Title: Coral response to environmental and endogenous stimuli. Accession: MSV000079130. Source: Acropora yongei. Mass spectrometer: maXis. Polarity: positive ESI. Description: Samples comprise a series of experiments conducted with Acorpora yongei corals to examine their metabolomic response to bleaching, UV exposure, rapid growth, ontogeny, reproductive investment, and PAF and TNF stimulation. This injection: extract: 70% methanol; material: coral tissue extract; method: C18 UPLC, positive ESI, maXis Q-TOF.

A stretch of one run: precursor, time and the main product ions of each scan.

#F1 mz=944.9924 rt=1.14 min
944.9954:100 804.7067:14 778.6528:14 746.7660:27 721.7611:18 709.7974:24 628.7410:37

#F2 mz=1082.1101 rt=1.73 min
1042.8982:7 957.6383:12 940.6734:8 922.0342:11 921.9738:10 752.6996:11 322.3990:6 209.0868:12 162.8881:6 162.1077:15 161.1099:46 155.0648:11 145.0830:14 144.0811:100 132.0859:16 117.0660:11

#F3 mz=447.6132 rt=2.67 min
445.2921:14 432.0626:13 413.2394:16 412.0993:13 405.1638:17 392.8172:17 377.6894:13 373.8316:12 357.9207:12 330.0373:16 327.9966:14 316.0735:16 315.8825:12 301.9792:12 244.9234:14 244.0770:14 232.0811:23 217.0784:13 216.0873:35 201.0845:15 161.0595:13 152.0571:71 143.1238:13 138.0694:14 137.0657:30 136.0604:100 119.0316:13 99.0465:13

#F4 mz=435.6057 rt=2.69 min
412.0431:12 411.1831:13 386.9312:12 374.8831:12 369.8065:11 367.1667:11 346.0186:11 344.3511:12 333.9647:14 332.0794:13 321.0930:11 238.0694:14 237.1299:14 235.1287:11 216.0856:20 204.0247:12 197.0834:12 193.0835:14 192.0771:22 153.0573:13 152.0567:100 136.0611:92 134.0329:12 130.0879:13 129.1024:11 120.9654:15 119.0360:14 112.0493:75

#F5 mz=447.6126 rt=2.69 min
419.2570:10 410.0701:11 408.0374:10 394.0887:11 382.0300:10 381.0698:11 379.6880:12 354.9641:11 337.8967:14 333.0837:10 332.0763:10 320.9004:11 308.8903:14 296.1084:13 283.0271:11 243.1237:13 234.0953:13 216.0873:10 208.1128:10 197.0890:11 169.0542:12 152.0550:100 145.9423:12 137.0658:33 136.0613:76 134.0352:13 127.0282:12 110.0745:17

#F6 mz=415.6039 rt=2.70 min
400.7857:24 400.2440:27 370.2965:23 368.1856:31 353.7278:29 351.8812:28 334.9218:34 333.0742:25 323.8841:36 301.1373:30 284.1632:23 278.9173:29 273.9805:34 268.9114:30 230.1507:30 216.0876:38 196.1151:29 192.0762:23 185.1039:24 162.0639:22 161.0546:23 152.0638:44 137.0724:30 136.0625:70 132.1065:22 126.0655:31 112.0513:100 110.0704:28

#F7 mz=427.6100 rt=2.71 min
424.2104:9 418.2145:7 412.0252:7 409.0283:10 388.4202:11 343.9192:9 333.3903:10 332.0657:30 327.9930:12 308.8973:8 301.0603:12 248.1798:8 219.0447:8 216.1238:8 216.0879:28 207.9922:9 179.8991:11 171.1645:11 161.0582:19 155.0205:7 153.8976:7 152.0544:21 144.0652:9 140.1444:9 136.0620:100 135.0323:10 113.0510:10 112.0509:46

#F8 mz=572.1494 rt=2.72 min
563.2074:7 560.9003:9 527.9216:7 440.9567:9 434.4490:11 399.2294:11 378.9865:9 377.0055:11 346.0169:8 327.9980:9 290.0542:7 255.1441:10 229.0952:7 225.0885:7 216.0900:10 207.0719:17 192.0727:11 186.1587:9 170.0986:8 153.0610:9 153.0396:8 152.0834:9 152.0562:100 137.0658:8 136.0623:11 135.0295:22 115.0381:11 112.0502:9

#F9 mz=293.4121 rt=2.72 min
278.9473:13 278.9240:15 271.1811:13 268.1418:11 262.0728:12 257.1380:12 247.9754:14 241.1294:11 233.1129:11 225.1692:16 221.0788:13 217.1080:13 216.0916:23 210.1245:11 196.1012:11 188.0370:12 184.0657:13 175.1186:13 166.0557:11 140.9371:12 140.1161:11 136.0613:100 133.1037:12 129.1001:16 119.9585:12 119.0371:21 112.0544:14 101.9554:12

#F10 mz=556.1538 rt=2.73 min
514.8071:12 486.2304:12 472.8127:10 456.9966:10 425.9702:11 425.2518:9 425.0702:9 408.2100:9 397.4219:10 383.1936:14 372.2020:9 332.0687:9 318.9246:10 308.1175:12 281.1250:9 281.0283:11 254.1467:9 250.0768:14 225.0855:10 200.9914:22 198.0791:10 169.1032:11 137.0680:29 136.0616:100 134.0304:11 119.0393:16 107.9692:9 94.0468:13

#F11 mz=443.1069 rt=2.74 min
430.0009:7 390.7099:9 346.0023:9 338.8959:8 332.0800:18 325.0166:7 319.8992:9 309.0999:8 286.1323:8 262.9722:7 243.1110:7 226.1525:8 216.0885:16 209.0784:9 206.0364:7 200.9875:9 165.0952:9 162.0638:8 161.0625:11 158.0422:7 152.0564:100 136.0609:96 134.0627:9 129.1029:12 127.0506:8 115.0999:9 113.0509:8 112.0498:28

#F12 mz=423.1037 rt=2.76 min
415.2767:7 398.9109:8 391.2016:7 372.1711:7 334.1025:9 332.8995:7 332.0714:12 320.8858:8 314.6951:7 298.8781:7 287.0958:7 281.9196:9 277.1483:7 244.8766:7 233.1490:8 216.0890:19 201.0894:7 161.0570:11 137.0595:14 136.0611:100 133.0622:12 127.0521:9 125.0373:7 119.0306:8 112.0512:56 108.0811:8 102.0377:7 95.0239:7

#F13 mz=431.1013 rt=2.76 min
360.9428:13 355.0986:14 308.6906:13 299.3221:16 295.1055:15 292.9045:25 284.1998:13 284.0119:16 266.1086:13 261.1326:13 257.0356:13 229.0347:15 225.0853:17 216.1314:13 206.0820:13 185.1227:14 182.0917:13 161.0923:13 153.0985:14 152.0562:100 151.9409:16 149.0649:13 144.0657:14 136.0607:37 135.0276:13 134.0350:15 129.1012:34 112.0496:71

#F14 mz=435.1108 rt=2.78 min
433.2298:15 432.2321:20 427.7505:15 397.2392:16 383.8950:17 368.3761:16 367.8950:14 361.8205:16 358.8926:13 358.8662:13 333.1283:15 329.9829:13 309.0368:13 297.1191:14 266.0826:18 260.1911:14 229.9874:15 215.1358:13 215.1007:15 205.0776:17 192.0780:13 152.0525:21 148.0655:17 136.0618:100 129.0999:13 127.0527:32 124.0379:13 112.0513:27

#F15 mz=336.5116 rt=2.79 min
327.0000:20 324.1775:20 284.1428:23 283.1331:35 276.0660:22 270.1265:26 255.1438:38 241.1260:25 235.0979:21 233.0913:24 227.1081:24 226.1177:30 215.9392:25 214.0862:24 211.1625:32 206.1020:25 201.0958:22 198.1182:28 172.0741:28 169.0947:39 168.1134:40 162.0055:22 136.0745:100 130.1082:26 120.1415:31 119.0576:24 115.0870:19 107.0491:44

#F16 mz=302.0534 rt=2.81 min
297.1331:79 281.9833:61 278.9006:78 276.8835:61 275.0718:57 269.1235:82 263.0659:72 253.9502:64 249.1588:66 246.1210:100 246.0804:82 244.8862:70 244.0927:64 243.0398:75 240.1445:63 236.1367:72 225.0765:57 217.0345:70 192.1030:54 178.0752:88 171.1097:91 169.9662:79 152.0588:66 139.0604:93 136.9819:61 136.9329:64 123.0735:91 110.9741:63

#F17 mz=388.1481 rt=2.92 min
388.1462:100 370.1395:12 355.1290:11 352.8487:10 315.3878:10 300.0872:9 284.9387:13 283.0271:9 276.8671:12 276.1258:9 276.0993:9 275.1049:9 273.1049:9 271.1057:9 265.1261:9 247.9352:11 214.9317:9 214.1330:10 202.0652:9 198.1352:9 195.8755:9 189.1192:10 166.0659:9 159.0907:11 129.1046:13 128.0305:10 115.0872:21 112.9917:9

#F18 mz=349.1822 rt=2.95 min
349.1841:100 330.9022:9 320.0738:11 281.8362:16 267.1910:11 262.1340:9 259.0306:10 254.8803:12 243.0957:10 234.0740:11 231.1139:15 231.0663:9 221.8962:11 216.8529:9 215.0601:12 214.0894:15 212.9117:9 212.1109:10 197.9168:11 185.0335:11 183.8983:13 179.9952:14 136.0762:11 127.0304:9 120.0801:12 120.0544:13 117.9918:9 110.0703:17

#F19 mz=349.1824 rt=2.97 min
349.1829:100 330.0957:8 311.0910:7 299.1024:8 290.9160:9 266.9409:11 266.8954:8 255.1253:8 254.0679:8 252.9367:8 246.9462:9 244.1210:7 219.1008:7 214.0488:8 197.1087:10 193.9946:8 183.1490:8 169.0957:8 164.0998:9 153.0619:9 148.9874:9 134.9284:12 130.9315:8 130.1039:11 129.1002:8 127.0462:8 125.0576:7 99.0506:9

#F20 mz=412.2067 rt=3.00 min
412.2117:16 404.1638:8 399.9778:9 395.1904:8 394.0378:9 391.7184:8 372.9479:8 370.7030:8 331.9352:8 315.2398:9 279.8557:7 279.1537:10 276.1063:7 273.1743:8 252.9494:8 229.1346:8 204.0761:7 187.0815:9 185.0717:15 184.0728:100 173.0261:8 170.0988:12 137.1009:9 136.0775:8 127.0283:8 119.0861:10 115.9793:7 107.0844:7

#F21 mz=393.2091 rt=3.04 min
393.2098:100 347.3340:13 309.0511:10 308.1981:8 300.9670:9 294.8973:8 289.0687:13 287.0961:10 252.1173:11 250.9936:10 242.1254:10 237.8586:11 236.9203:8 203.1189:8 194.0997:8 175.0817:10 152.9509:12 150.0288:9 149.0217:10 131.0794:9 131.0498:8 129.0978:8 120.0830:9 119.0860:8 111.0790:12 110.0829:8 103.0494:11 101.9453:11

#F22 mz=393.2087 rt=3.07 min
393.2084:100 378.2271:10 320.1198:10 277.9109:12 270.1494:10 257.9170:11 245.9180:10 238.1224:12 231.1178:13 227.0782:12 226.1046:11 222.1154:12 202.1131:11 197.0469:10 181.1101:10 181.0566:14 164.0536:12 159.0855:11 151.0860:12 149.0271:12 147.0791:11 132.1020:12 132.0769:11 129.1010:12 121.0857:11 120.0817:17 116.0369:10 111.0768:11

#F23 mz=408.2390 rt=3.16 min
408.2372:100 406.2697:14 388.7175:14 378.9744:15 360.2207:15 350.7130:31 342.6942:15 338.0534:14 336.7118:15 333.6949:16 328.1127:16 327.7126:18 316.9548:18 314.6842:15 312.1651:14 301.6781:16 297.0777:14 288.1925:14 272.1711:16 259.1166:14 200.0556:17 199.1783:17 189.1434:14 156.0725:14 136.0753:19 133.0712:14 112.1111:14 91.0695:19

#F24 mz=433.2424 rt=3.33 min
404.0108:13 372.8855:12 368.8996:14 348.1464:13 344.1919:14 297.8846:13 286.1683:16 281.8962:12 264.1287:14 261.1261:12 253.0374:13 243.0582:13 227.1171:13 217.1318:25 199.1897:13 198.1238:14 197.1298:53 171.1200:12 169.1331:100 168.0592:13 158.1205:13 152.0979:13 144.0633:14 130.0537:18 129.1022:12 129.0434:16 126.0546:11 120.0819:27

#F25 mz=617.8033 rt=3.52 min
617.8083:100 569.2404:35 562.0366:31 544.2650:34 528.2278:32 520.2856:35 516.1991:33 513.4897:32 506.3713:39 501.8137:38 499.2536:31 489.1974:31 479.2827:36 476.0076:37 473.2372:40 434.8929:34 434.2329:34 433.7316:34 430.1869:36 414.7460:41 406.1355:37 399.1856:40 340.7414:31 284.1229:41 192.0699:56 179.0992:36 159.0868:32 133.0566:45

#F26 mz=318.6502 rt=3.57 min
306.1646:12 297.0955:12 296.7903:11 294.1460:14 293.9310:11 286.1022:10 281.1686:15 278.9107:13 267.8812:12 253.0852:13 221.1143:16 202.9630:12 197.9644:16 187.0096:10 175.1001:15 175.0817:25 159.1133:10 159.0003:14 157.0190:14 156.0766:44 145.0996:15 125.0709:12 121.0990:12 121.0792:35 120.0802:100 110.0912:16 105.0694:9 103.0515:17

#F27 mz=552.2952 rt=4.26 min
549.4067:13 492.8525:19 478.2196:14 473.2581:21 452.3157:16 451.2202:15 442.8762:20 407.8479:18 400.8926:15 369.1365:17 366.8268:16 365.2125:14 363.1389:14 357.0325:20 295.1225:21 284.1460:18 241.1537:16 231.1780:19 229.1069:16 221.0725:17 217.9441:14 209.0984:18 188.1104:14 185.0792:20 184.0730:100 176.1046:15 137.0656:20 110.0723:17

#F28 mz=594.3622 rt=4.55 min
577.3499:73 576.3535:100 559.3433:24 558.3427:22 540.0169:21 520.3365:18 507.2863:20 470.4973:20 461.3347:15 455.8796:21 433.4755:18 420.3591:15 411.2162:15 408.3880:16 385.7271:18 363.2767:16 350.0327:23 323.9205:17 309.1392:21 267.1786:16 240.2098:20 207.1038:22 190.9522:16 183.1058:16 176.1026:18 132.1102:19 130.0995:15 104.1092:40

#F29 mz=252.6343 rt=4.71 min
242.0761:62 232.1327:70 199.1170:74 199.0861:66 191.1775:70 190.0948:60 188.1572:61 181.1026:69 171.1106:64 169.0258:68 167.0677:67 161.0345:68 159.0807:89 157.1014:63 152.9437:66 142.0759:71 141.0246:100 136.0621:67 135.1180:69 132.0908:69 131.9942:60 113.9834:64 107.0843:67 105.0724:58

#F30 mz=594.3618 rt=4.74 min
594.3666:100 577.3612:49 576.4166:15 576.3524:41 563.5105:15 558.3558:19 553.2354:13 507.2502:15 493.2959:14 480.0205:13 433.9271:17 431.0218:16 413.2444:13 375.9672:19 344.1928:18 342.9091:15 306.1531:18 293.1301:18 258.1542:17 253.1426:15 239.0636:15 226.0932:13 193.1142:17 179.0728:13 169.0870:16 132.1031:30 105.1144:16 104.1053:55

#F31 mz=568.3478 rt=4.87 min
568.3502:100 509.2065:16 488.3360:17 451.5134:16 445.9529:16 435.1635:19 432.8501:13 425.9590:13 415.1562:12 410.8784:21 397.1571:23 391.2775:14 331.0585:17 323.1294:14 301.1091:12 297.1612:12 257.0427:14 242.1662:17 235.0254:14 209.0713:13 197.1368:20 193.1281:16 179.1048:17 134.9426:16 132.1015:27 121.0641:15 115.8723:13 104.1089:13

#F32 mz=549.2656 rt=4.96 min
549.2679:100 547.2873:8 534.3381:7 531.2879:7 492.1071:7 480.4905:7 464.8715:10 439.1573:9 400.1765:7 387.2524:7 380.7165:9 337.0596:7 335.2280:8 333.8230:7 327.0185:7 319.0956:7 317.1469:7 281.0519:8 279.1202:9 260.0920:8 197.0052:8 189.0946:8 137.0569:7 133.0991:9 129.0504:8 127.0775:10 121.0968:7 98.0292:7

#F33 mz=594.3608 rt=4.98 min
594.3635:100 592.3520:15 576.3651:15 539.1334:13 535.2635:14 529.2855:12 497.2861:13 466.3404:13 463.1741:12 413.0904:14 411.2157:12 392.8770:12 391.2220:13 376.1947:13 369.1870:12 303.2013:19 293.1402:12 290.0443:11 277.1323:12 229.1255:12 213.1733:13 203.0992:13 198.0794:12 184.0685:12 158.9653:12 132.1023:14 104.1064:26 101.0608:12

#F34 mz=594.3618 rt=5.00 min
594.3608:100 576.3558:10 530.6965:8 495.3042:9 473.5579:9 466.9808:10 423.2725:10 403.1959:9 377.2255:8 369.1678:10 351.1837:9 337.1751:9 322.0960:8 303.1960:38 258.0356:8 257.1904:9 243.1517:11 235.9902:9 234.1259:12 189.0673:11 173.1176:12 161.1052:10 136.0449:9 132.1006:28 124.0781:12 123.0406:8 106.0468:14 104.1076:30

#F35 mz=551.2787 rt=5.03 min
551.2782:86 549.2656:100 548.2528:17 534.0386:12 506.3531:12 502.7902:13 463.2719:13 451.8591:11 430.9424:16 415.2160:12 389.6564:13 389.1458:11 387.2180:24 379.2071:11 363.8639:12 363.1637:12 348.9640:12 345.1823:15 312.1620:11 275.0717:11 247.9821:12 242.7854:11 239.0939:14 201.0310:13 169.1058:12 137.0540:15 135.0045:13 123.0735:14

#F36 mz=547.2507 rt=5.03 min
547.2479:100 522.7850:8 499.9072:8 497.8181:8 457.0732:10 451.2163:9 405.2881:8 390.0179:11 386.2156:9 385.2039:8 378.0995:11 373.3278:7 362.8927:8 358.1090:10 311.1531:9 303.1943:8 271.1252:10 259.0721:9 236.1213:11 235.1255:11 221.1910:8 218.9414:9 191.0342:9 189.0643:9 179.0671:10 165.0544:8 132.9865:10 115.0721:10

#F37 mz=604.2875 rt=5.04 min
584.3527:15 563.2919:15 554.8033:20 545.2773:19 463.4561:15 463.3147:18 444.8891:16 421.3064:16 380.1726:15 353.1626:15 351.1198:15 331.2460:14 320.8788:17 291.1498:15 277.0755:14 249.1241:19 224.0326:17 216.0827:16 211.1294:18 191.1387:15 187.1482:15 185.0744:28 184.0706:100 155.1086:26 141.0457:18 133.0966:16 132.0998:17 107.0821:16

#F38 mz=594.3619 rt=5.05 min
594.3605:100 576.3666:11 547.1750:7 533.8685:6 463.0021:8 456.1164:6 453.8750:6 423.2965:7 419.3138:7 415.9544:9 405.3762:7 399.8497:6 342.9050:8 324.8588:6 293.1363:7 261.0009:7 252.1393:9 248.0385:10 209.0842:10 207.0460:8 192.1140:9 184.0712:7 178.1089:7 158.1281:10 133.0990:7 132.1001:24 125.9984:7 104.1061:47

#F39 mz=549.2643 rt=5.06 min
549.2717:100 547.2455:39 531.2507:9 490.8448:11 449.1810:9 434.2040:11 406.0577:11 405.3041:11 390.8437:13 389.8371:11 387.2111:13 387.1188:10 385.2143:11 365.1681:11 359.1454:11 337.1725:10 326.9030:11 323.1429:12 322.8925:11 320.0843:14 303.1285:9 275.0456:12 262.9238:10 259.2868:10 207.0975:10 178.0380:12 171.0107:13 168.0826:12

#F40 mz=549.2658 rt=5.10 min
549.2639:100 547.2542:59 462.8008:8 444.3855:9 429.3532:7 411.0738:8 406.3866:8 395.3853:10 387.2134:18 376.8467:7 360.0021:8 358.1403:8 351.8921:7 323.8230:8 320.8895:7 300.2318:7 293.1397:7 280.1418:8 276.0694:7 251.1637:7 202.0905:11 194.0913:8 184.0724:7 179.0990:9 175.1079:8 133.1012:8 132.0998:8 107.9674:8

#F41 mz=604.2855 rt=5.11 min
586.7654:9 519.9993:9 495.8086:8 465.7639:9 462.8522:10 462.4840:10 400.0446:9 389.8842:8 329.2457:9 308.1699:11 304.8078:9 282.2339:8 281.2318:9 281.1784:10 258.1155:11 241.1477:9 231.1660:11 190.1303:9 185.0929:10 185.0746:21 184.0715:100 176.9694:9 163.1118:10 155.0129:9 147.1130:11 144.0777:10 133.0989:10 124.9973:11

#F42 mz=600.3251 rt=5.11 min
572.7876:7 536.2115:7 484.8141:7 477.9849:6 464.8753:9 459.8301:7 453.1375:9 423.0058:6 422.4738:6 417.2551:8 408.0532:6 386.8213:8 348.3434:8 343.2365:6 283.2077:14 257.1410:8 255.1566:6 239.0539:8 211.0947:8 185.0769:14 184.0727:100 182.0917:9 177.1257:7 171.1174:7 153.0912:7 132.0952:7 121.1011:8 104.1040:14

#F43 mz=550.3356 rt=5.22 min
550.3385:100 534.3477:20 532.3269:8 530.4808:5 459.4253:5 445.3766:6 397.1422:6 387.1740:6 354.1098:5 353.8776:6 317.1433:5 253.0694:5 234.8969:5 219.0594:5 201.0822:6 195.1048:6 185.0525:6 178.1112:5 175.1344:5 149.1113:6 139.0722:5 132.0997:31 125.0553:5 119.0925:7 107.9655:5 105.1127:7 104.1057:52 103.9342:6

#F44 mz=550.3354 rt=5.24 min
550.3405:72 548.3637:13 548.2565:21 547.2529:13 535.3467:19 534.3428:50 510.8017:17 506.3484:10 452.1688:13 404.4799:16 398.4310:12 362.2189:16 347.2529:10 334.0778:13 295.1506:14 281.8799:14 279.1504:10 279.0905:10 201.1612:12 194.1083:14 178.1090:13 141.0696:11 133.1069:26 132.1012:55 119.0818:11 105.1096:16 104.1066:100 100.9892:11

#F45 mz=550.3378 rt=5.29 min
550.3374:100 548.2651:9 547.3055:8 534.3470:8 482.9188:9 447.2557:9 443.9034:12 437.2367:10 429.8484:11 417.4699:12 393.8673:10 390.2382:9 389.2167:9 388.1730:9 380.2815:8 349.1984:9 335.0456:10 328.1024:10 314.0884:9 308.1549:11 283.1576:13 272.9503:9 235.0920:9 192.1113:10 132.1023:37 107.9633:13 105.1117:21 104.1061:37

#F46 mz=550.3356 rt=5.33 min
550.3353:100 495.2104:20 399.4437:21 386.0114:19 385.1048:19 374.1895:26 371.2119:19 366.1869:26 356.1554:23 354.2141:20 353.0727:26 293.0749:20 285.9673:19 283.1507:21 281.0349:20 279.1597:25 276.9131:19 270.9711:19 238.0855:21 175.1105:21 165.0389:21 153.0936:24 133.1012:26 132.1012:29 115.9648:20 104.1073:41 100.9890:21 95.0938:22

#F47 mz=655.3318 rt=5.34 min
655.3223:29 493.2833:58 475.2677:47 452.4931:26 359.2193:26 331.2239:65 329.2093:31 257.1907:38 249.1250:28 239.1764:37 229.1919:38 201.0730:28 189.1653:45 183.0613:30 173.1299:38 172.1207:33 161.1312:33 160.1202:39 147.1194:31 145.1022:26 145.0495:51 143.0799:38 139.0765:32 131.0829:42 127.0367:100 123.1169:44 109.0258:26 97.0306:53

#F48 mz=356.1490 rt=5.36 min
356.1493:65 331.1545:23 321.0518:19 313.1507:59 311.0616:60 293.0551:87 276.1206:31 275.1237:100 261.0289:30 237.0642:31 228.0551:49 225.1253:20 221.0481:22 217.0360:19 207.0573:18 194.0945:68 191.0345:19 185.1010:20 183.0438:18 182.0354:19 177.0037:23 170.0335:20 158.9971:53 156.0358:31 155.0302:19 131.0009:39 98.9732:27 97.0640:20

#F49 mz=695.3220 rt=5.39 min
695.3262:100 692.3638:16 655.0034:19 571.8687:12 557.4033:11 548.2787:11 539.3451:13 534.2745:16 507.6032:11 503.2142:13 495.8303:15 472.3454:10 459.2627:13 438.8567:13 433.2465:13 426.9648:15 423.2063:15 406.2020:9 375.0601:13 360.8937:16 359.1756:10 335.1401:10 279.1498:15 238.1163:19 197.9362:14 153.0247:14 145.0851:11 104.1066:17

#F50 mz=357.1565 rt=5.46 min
357.1552:48 315.1650:10 311.0666:14 293.0569:25 279.0410:12 276.1310:100 275.1176:12 275.0387:17 261.0237:18 237.0623:32 237.0320:13 233.0308:15 229.0600:19 228.0545:36 217.0390:13 205.0264:11 203.0241:12 195.1035:30 191.0415:17 177.0064:14 173.0074:12 158.9980:26 156.0366:90 152.9958:11 147.0305:12 133.0047:10 131.0864:15 131.0029:14

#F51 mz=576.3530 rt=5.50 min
576.3522:100 574.1883:3 573.2635:3 561.3568:6 560.3549:8 560.1595:3 497.1829:4 451.4527:3 428.4915:3 423.8572:3 415.3049:4 397.1637:3 375.8272:3 325.1168:3 293.0543:4 289.1766:4 255.1374:3 252.1464:5 234.1376:4 224.0950:4 192.0697:3 150.0676:3 132.1225:4 132.1011:8 109.0640:3 107.9632:3 105.1100:4 104.1070:45
